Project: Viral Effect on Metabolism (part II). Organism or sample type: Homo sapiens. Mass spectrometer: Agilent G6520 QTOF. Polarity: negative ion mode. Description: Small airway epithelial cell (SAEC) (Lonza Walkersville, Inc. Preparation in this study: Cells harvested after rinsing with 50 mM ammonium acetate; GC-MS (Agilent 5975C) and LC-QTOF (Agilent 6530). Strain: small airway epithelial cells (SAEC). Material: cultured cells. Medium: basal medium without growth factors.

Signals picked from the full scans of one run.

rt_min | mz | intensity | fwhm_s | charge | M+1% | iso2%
10.74 | 486.973 | 1.8e3 | 8 | - | - | -
10.74 | 249.035 | 1.5e3 | 11 | - | - | -
10.74 | 329.060 | 1.3e3 | 39 | - | - | -
10.74 | 616.956 | 1.1e3 | 21 | - | - | -
10.74 | 525.001 | 9.9e2 | 9 | - | - | -
10.76 | 450.978 | 1.5e3 | 23 | - | - | -
10.76 | 528.960 | 1.4e3 | 17 | - | - | -
10.76 | 538.044 | 1.4e3 | 29 | - | - | -
10.77 | 345.011 | 3.1e3 | 60 | - | - | -
10.77 | 387.025 | 1.9e3 | 32 | - | - | -
10.77 | 329.987 | 1.3e3 | 21 | - | - | -
10.77 | 474.952 | 1.1e3 | 8 | - | - | -
10.77 | 427.011 | 1.0e3 | 18 | - | - | -
10.77 | 407.022 | 1.0e3 | 14 | - | - | -
10.77 | 156.987 | 1.0e3 | 14 | - | - | -
10.79 | 210.038 | 3.0e3 | 61 | - | - | -
10.79 | 376.907 | 2.4e3 | 29 | - | - | -
10.79 | 381.001 | 2.1e3 | 6 | - | - | -
10.79 | 339.046 | 1.4e3 | 48 | - | - | -
10.79 | 480.969 | 1.3e3 | 8 | - | - | -
10.79 | 458.905 | 1.2e3 | 11 | - | - | -
10.79 | 192.068 | 1.1e3 | 14 | - | - | -
10.81 | 440.862 | 2.4e3 | 8 | - | - | -
10.81 | 434.946 | 1.9e3 | 32 | - | - | -
10.81 | 218.987 | 1.4e3 | 16 | - | - | -
10.81 | 328.897 | 1.1e3 | 9 | - | - | -
10.82 | 410.986 | 2.8e3 | 42 | - | - | -
10.82 | 580.349 | 1.4e3 | 24 | - | - | -
10.82 | 145.061 | 1.4e3 | 11 | - | - | -
10.82 | 276.944 | 1.1e3 | 20 | - | - | -
10.82 | 467.912 | 1.1e3 | 14 | - | - | -
10.82 | 246.003 | 1.0e3 | 21 | - | - | -
10.84 | 310.931 | 3.5e3 | 44 | - | - | -
10.84 | 368.975 | 3.1e3 | 40 | - | - | -
10.84 | 195.085 | 2.1e3 | 70 | - | - | -
10.84 | 247.983 | 1.3e3 | 31 | - | - | -
10.86 | 612.795 | 2.2e3 | 22 | - | - | -
10.86 | 190.009 | 2.1e3 | 23 | - | - | -
10.86 | 295.972 | 2.0e3 | 17 | - | - | -
10.86 | 180.952 | 1.8e3 | 18 | - | - | -
